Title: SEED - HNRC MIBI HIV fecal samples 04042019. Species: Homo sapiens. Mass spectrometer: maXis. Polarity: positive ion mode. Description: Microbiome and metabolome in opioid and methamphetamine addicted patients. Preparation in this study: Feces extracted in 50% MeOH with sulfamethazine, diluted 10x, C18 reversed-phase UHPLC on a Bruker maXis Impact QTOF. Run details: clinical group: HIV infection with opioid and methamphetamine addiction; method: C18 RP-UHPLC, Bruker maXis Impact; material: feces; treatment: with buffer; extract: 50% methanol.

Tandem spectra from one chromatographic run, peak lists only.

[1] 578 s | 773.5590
m/z (Th) = 184.0739 226.9548 241.2175 284.8188 309.2778 603.4366 604.4445 725.3386 771.5280 773.5598
Intensity = 3 3 3 3 3 4 4 3 5 100

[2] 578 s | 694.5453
m/z (Th) = 135.1181 158.0842 184.8869 201.1656 215.1790 297.2573 318.2070 321.2437 322.2480 339.2707 340.2752 357.2823 414.3055 415.3125 625.4087 626.4246
Intensity = 12 29 12 12 21 12 14 49 29 45 28 21 100 36 40 12

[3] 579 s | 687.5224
m/z (Th) = 90.9801 357.2853 414.3020 415.3073 575.3897 623.4085 625.4233 626.4323 627.4301 685.3820 685.4347 687.5219
Intensity = 1 1 3 1 1 1 2 2 1 1 2 100

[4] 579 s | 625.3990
m/z (Th) = 393.9757 415.9776 455.9928 475.9991 477.9939 540.0099 541.0128 558.0192 622.0330 623.0367 625.3981
Intensity = 3 2 3 3 5 13 2 3 100 25 15

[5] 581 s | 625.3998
m/z (Th) = 393.9734 455.9907 475.9971 477.9940 540.0088 541.0120 558.0216 622.0331 623.0357 625.3979
Intensity = 3 3 3 5 11 2 4 100 25 19

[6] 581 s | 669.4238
m/z (Th) = 284.8232 309.2654 436.6693 667.4235 669.4236
Intensity = 1 2 1 1 100

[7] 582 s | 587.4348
m/z (Th) = 475.3120 548.5600 558.0259 584.3816 587.4325
Intensity = 1 1 2 1 100

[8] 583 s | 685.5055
m/z (Th) = 216.9202 324.2058 414.3036 623.4059 624.3960 625.4262 626.4219 682.5328 682.5935 683.3748 683.9653 685.5062
Intensity = 4 3 4 8 5 28 17 5 4 8 3 100

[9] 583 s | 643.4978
m/z (Th) = 80.9506 184.8902 324.2122 325.2168 587.5562 601.4257 602.4219 603.4362 604.4427 605.4537 606.4528 640.5026 641.4775 643.4941
Intensity = 12 6 18 6 10 8 7 32 42 7 11 6 15 100

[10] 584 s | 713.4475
m/z (Th) = 149.1340 161.1360 177.1307 231.1813 339.2792 341.2852 355.2656 414.3058 415.3086 416.3167 417.3204 713.4507
Intensity = 4 3 3 2 3 4 2 5 2 10 3 100

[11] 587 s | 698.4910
m/z (Th) = 82.9455 356.0689 429.3369 680.6038 696.5955 698.4899
Intensity = 3 3 6 4 3 100

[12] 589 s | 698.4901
m/z (Th) = 80.9505 355.0732 696.6082 698.4905
Intensity = 2 2 2 100

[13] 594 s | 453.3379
m/z (Th) = 80.9507 184.8941 187.0390 188.0408 205.0486 450.2952 451.2957 453.3348
Intensity = 2 2 100 11 4 22 6 12

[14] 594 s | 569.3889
m/z (Th) = 242.8483 282.2831 283.2836 284.3000 310.3114 311.3212 328.3406 401.1963 566.3336 567.3614 569.3908
Intensity = 5 8 5 4 9 10 5 3 5 5 100

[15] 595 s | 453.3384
m/z (Th) = 184.8932 187.0390 188.0414 205.0499 450.2953 451.2935 453.3392
Intensity = 4 100 13 4 22 8 9

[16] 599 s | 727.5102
m/z (Th) = 669.4228 685.4360 727.5117
Intensity = 5 3 100

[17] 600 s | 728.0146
m/z (Th) = 669.4237 725.5220 726.5083 728.0141
Intensity = 3 4 3 100

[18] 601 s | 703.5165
m/z (Th) = 80.9499 198.8620 206.8955 216.9236 355.0723 585.5106 670.4778 671.4631 700.4906 703.5137
Intensity = 7 6 5 7 8 9 10 5 19 100

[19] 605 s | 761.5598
m/z (Th) = 80.9523 165.0931 196.8674 216.9274 474.3438 476.2740 625.4238 697.4765 699.4949 700.4866 701.5096 757.4684 758.4820 758.5336 759.4269 759.4835 759.5406 761.5572
Intensity = 1 1 1 1 1 1 2 2 1 1 1 1 18 8 1 6 4 100

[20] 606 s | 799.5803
m/z (Th) = 216.9229 269.2491 270.2555 344.7707 625.4258 683.3852 739.4941 799.5721
Intensity = 3 9 4 2 5 5 2 100

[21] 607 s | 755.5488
m/z (Th) = 184.8939 269.2508 270.2514 625.4225 627.4429 678.5866 685.3732 697.4662 699.5013 753.5345 755.5479
Intensity = 1 4 2 1 1 1 1 3 2 1 100

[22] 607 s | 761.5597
m/z (Th) = 198.8637 206.8988 216.9287 361.2387 474.3405 534.4915 625.4124 697.4918 723.5016 757.4681 757.5574 758.0353 758.4771 758.5424 759.4739 761.5615
Intensity = 3 3 3 3 3 2 3 2 2 4 5 7 26 11 9 100

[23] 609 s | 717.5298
m/z (Th) = 177.1675 184.8921 206.8949 216.9270 237.0833 321.2585 355.0655 414.3032 415.3063 625.4208 713.4496 714.4547 715.4546 717.5322
Intensity = 1 1 1 1 1 1 1 2 1 2 1 18 7 100

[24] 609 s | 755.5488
m/z (Th) = 80.9483 269.2503 419.2644 539.4905 697.4861 699.4797 723.4960 752.6033 753.3057 755.5479
Intensity = 2 6 1 2 3 2 2 2 2 100

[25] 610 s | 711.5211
m/z (Th) = 80.9501 89.0599 133.0874 198.8613 216.9240 237.0796 269.2472 277.2194 625.4138 708.1752 708.4724 709.1657 711.5212
Intensity = 1 1 1 2 1 1 4 1 1 1 1 3 100

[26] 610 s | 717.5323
m/z (Th) = 218.9219 339.2720 371.1041 414.3040 605.5244 713.4579 713.5161 714.4551 715.4551 717.5312
Intensity = 2 2 2 4 2 2 2 51 15 100

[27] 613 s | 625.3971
m/z (Th) = 343.2238 345.2406 393.9727 415.9743 455.9928 475.9948 477.9932 540.0104 558.0198 622.0329 623.0348 625.3968
Intensity = 3 7 3 2 3 3 5 12 4 100 26 37

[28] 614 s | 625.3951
m/z (Th) = 345.2415 351.9613 393.9736 477.9940 540.0096 558.0217 622.0319 623.0349 625.3954
Intensity = 3 2 2 3 10 3 100 25 36

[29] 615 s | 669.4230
m/z (Th) = 269.2487 417.2439 629.3781 667.4005 667.4941 669.4229
Intensity = 2 1 1 2 54 100

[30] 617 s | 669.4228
m/z (Th) = 269.2502 417.2333 629.3752 667.4951 669.4233
Intensity = 1 1 3 38 100
